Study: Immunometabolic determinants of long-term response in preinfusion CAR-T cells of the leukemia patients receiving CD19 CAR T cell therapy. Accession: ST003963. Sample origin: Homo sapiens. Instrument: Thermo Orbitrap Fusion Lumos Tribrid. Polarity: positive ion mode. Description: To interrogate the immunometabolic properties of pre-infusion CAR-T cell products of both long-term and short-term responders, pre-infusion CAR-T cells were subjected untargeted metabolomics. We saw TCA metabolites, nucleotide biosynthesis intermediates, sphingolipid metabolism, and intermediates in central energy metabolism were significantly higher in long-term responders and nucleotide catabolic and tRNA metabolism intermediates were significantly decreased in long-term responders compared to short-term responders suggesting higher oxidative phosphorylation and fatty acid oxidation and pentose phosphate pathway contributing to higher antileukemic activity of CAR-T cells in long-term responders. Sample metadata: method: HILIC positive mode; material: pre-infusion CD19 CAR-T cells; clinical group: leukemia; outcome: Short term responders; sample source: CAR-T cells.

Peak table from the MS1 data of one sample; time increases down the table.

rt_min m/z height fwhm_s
4.82 367.094 1.8e5 26
4.82 88.112 1.6e5 4
4.83 480.308 9.9e4 8
4.84 178.285 2.2e5 3
4.85 87.092 4.2e5 26
4.85 454.293 1.4e5 7
4.86 101.071 4.6e5 11
4.86 115.123 3.5e5 11
4.86 178.123 1.7e5 29
4.87 111.092 6.3e5 6
4.87 522.355 5.5e5 4
4.87 466.329 1.8e5 4
4.87 510.355 1.3e5 3
4.87 302.175 1.1e5 6
4.88 115.086 5.7e5 2
4.88 510.392 9.9e4 4
4.89 118.086 1.2e6 11
4.89 520.339 2.2e5 3
4.89 152.047 2.1e5 32
4.89 111.092 5.7e5 3
4.89 115.123 3.8e5 3
4.89 518.322 1.2e5 3
4.90 438.298 1.6e5 3
4.91 625.519 9.2e5 4
4.91 482.360 1.9e5 4
4.91 395.196 1.9e5 22
4.91 653.550 1.4e5 4
4.91 651.534 1.1e5 4
4.93 599.503 1.5e5 9
4.93 401.207 1.1e5 3
4.94 118.086 1.2e6 3
4.95 125.107 4.6e5 10
4.95 182.165 2.0e5 8
4.95 601.519 1.6e5 9
4.96 131.118 6.7e5 4
4.96 111.092 5.7e5 4
4.96 482.324 2.5e5 4
4.96 603.535 2.4e5 5
4.96 324.184 1.9e5 28
4.96 157.134 1.5e5 22
4.96 788.543 1.2e5 5
4.96 790.558 1.2e5 5
4.96 352.215 1.2e5 32
4.96 652.418 1.1e5 4
4.96 102.091 9.8e4 17
4.97 146.154 3.3e5 22
4.97 115.123 3.2e5 9
4.97 236.176 1.0e5 11
4.97 210.160 2.1e5 10
4.97 694.465 1.1e5 3
4.99 101.107 4.2e5 19
5.00 267.207 1.5e5 16
5.01 454.293 1.5e5 4
5.02 262.191 1.7e5 12
5.03 200.997 1.1e6 77
5.03 83.060 7.1e5 7
5.03 666.434 5.1e5 4
5.03 125.107 4.7e5 15
5.03 280.954 1.1e5 11
5.04 128.118 6.2e5 2
5.04 87.092 4.1e5 10
5.04 392.246 3.8e5 40
5.04 196.144 1.8e5 11
5.04 159.157 1.3e5 7
5.04 113.046 1.3e5 9
5.04 211.144 9.3e4 17
5.05 166.086 1.1e5 28
5.05 131.118 8.3e5 6
5.05 99.092 2.8e5 6
5.06 202.994 1.6e5 25
5.07 247.094 2.4e5 11
5.07 175.985 2.0e5 22
5.07 386.124 1.5e5 11
5.07 278.105 1.3e5 10
5.07 432.180 1.0e5 15
5.07 124.087 9.9e4 9
5.07 344.945 9.5e4 6
5.07 457.161 9.4e4 7
5.08 144.113 6.8e5 4
5.08 83.060 6.5e5 4
5.08 157.975 5.1e5 26
5.08 435.179 2.0e5 31
5.08 204.020 1.3e5 8
5.08 177.139 1.2e5 24
5.08 288.088 1.0e5 9
5.08 154.005 1.0e5 27
5.08 139.050 1.0e5 40
5.08 239.927 9.3e4 16
5.09 228.020 1.1e6 12
5.09 131.118 8.0e5 2
5.09 158.012 4.8e5 29
5.09 122.081 4.6e5 9
5.09 359.125 3.6e5 10
5.09 165.051 2.3e5 29
5.09 202.000 1.7e5 14
5.09 372.979 1.6e5 10
5.09 205.004 1.4e5 11
5.09 116.107 1.3e5 9
5.09 310.168 1.3e5 23
5.09 137.107 1.2e5 10
5.09 211.012 1.2e5 9
5.09 373.963 1.1e5 13
5.09 245.186 1.1e5 7
5.09 186.160 9.7e4 6
5.10 337.143 7.7e5 18
5.10 186.993 2.0e5 15
5.10 159.970 1.9e5 31
5.10 396.979 1.3e5 10
5.10 369.152 9.3e4 7
5.11 152.071 4.0e5 20
5.11 200.023 2.9e5 22
5.11 106.086 2.4e5 8
5.11 120.081 2.3e5 9
5.11 408.180 1.7e5 18
5.11 182.081 1.6e5 17
5.11 174.957 1.3e5 16
5.11 187.063 1.0e5 4
5.11 297.991 9.6e4 12
5.12 71.060 8.3e5 3
5.12 129.102 7.4e5 25
5.12 247.108 2.7e5 5
5.12 154.086 1.5e5 15
5.12 165.139 1.3e5 5
5.12 200.968 1.2e5 14
5.12 100.112 1.0e5 11
5.13 75.100 4.3e5 2
5.13 143.118 2.6e5 17
5.13 100.087 1.5e5 21
5.13 241.204 1.5e5 3
5.13 73.076 1.2e5 8
5.13 121.076 1.1e5 6
5.14 87.092 5.3e5 3
5.14 338.145 1.2e5 14
5.14 74.098 9.5e4 3
5.15 83.060 6.3e5 3
5.15 156.984 2.5e5 7
5.15 182.165 1.9e5 5
5.15 164.971 9.5e4 8
5.16 87.092 5.3e5 5
5.16 197.128 1.6e5 11
5.16 158.981 1.1e5 6
5.17 131.118 8.2e5 11
5.21 347.954 3.1e5 4
5.21 425.931 1.5e5 5
5.21 236.176 1.5e5 7
5.21 197.989 1.2e5 5
5.21 257.955 9.3e4 3
5.22 83.060 6.0e5 10
5.22 269.976 2.8e5 5
5.22 98.071 2.2e5 2
5.22 503.908 1.4e5 5
5.23 90.091 2.6e5 29
5.23 187.108 1.6e5 124
5.24 122.096 7.2e5 5
5.24 178.286 2.2e5 4
5.24 364.552 1.1e5 6
5.25 104.107 4.6e5 5
5.25 87.092 4.1e5 3
5.25 198.160 2.2e5 9
5.28 170.129 2.9e5 5
5.29 196.144 1.3e5 8
5.30 87.092 4.1e5 2
5.30 156.113 2.8e5 7
5.31 102.091 9.5e4 10
5.31 98.071 2.3e5 4
5.31 88.076 2.0e5 22
5.31 178.284 1.7e5 2
5.32 131.118 6.4e5 3
5.35 122.096 7.0e5 3
5.35 87.092 4.2e5 4
5.35 178.284 2.1e5 2
5.39 87.092 3.7e5 4
5.40 129.102 5.5e5 21
5.40 365.550 1.2e5 25
5.41 131.118 6.7e5 2
5.42 269.976 4.1e5 9
5.42 347.954 3.7e5 9
5.42 425.931 1.9e5 8
5.43 83.060 5.6e5 7
5.43 138.043 1.5e5 5
5.43 153.090 1.2e5 7
5.43 176.139 1.0e5 8
5.44 327.141 4.2e5 5
5.44 95.060 2.4e5 17
5.44 117.113 2.2e5 5
5.45 448.051 1.4e5 26
5.46 131.118 7.5e5 14
5.46 87.092 3.7e5 8
5.46 707.075 3.2e5 26
5.46 336.053 2.9e5 26
5.46 178.283 2.6e5 2
5.46 721.055 1.7e5 26
5.46 391.054 1.7e5 26
5.46 138.043 1.7e5 3
5.46 660.064 1.1e5 19
5.46 658.066 1.1e5 22
5.49 96.044 2.7e5 4
5.50 444.057 1.8e5 26
5.52 114.102 1.2e5 6
5.53 101.071 7.8e5 5
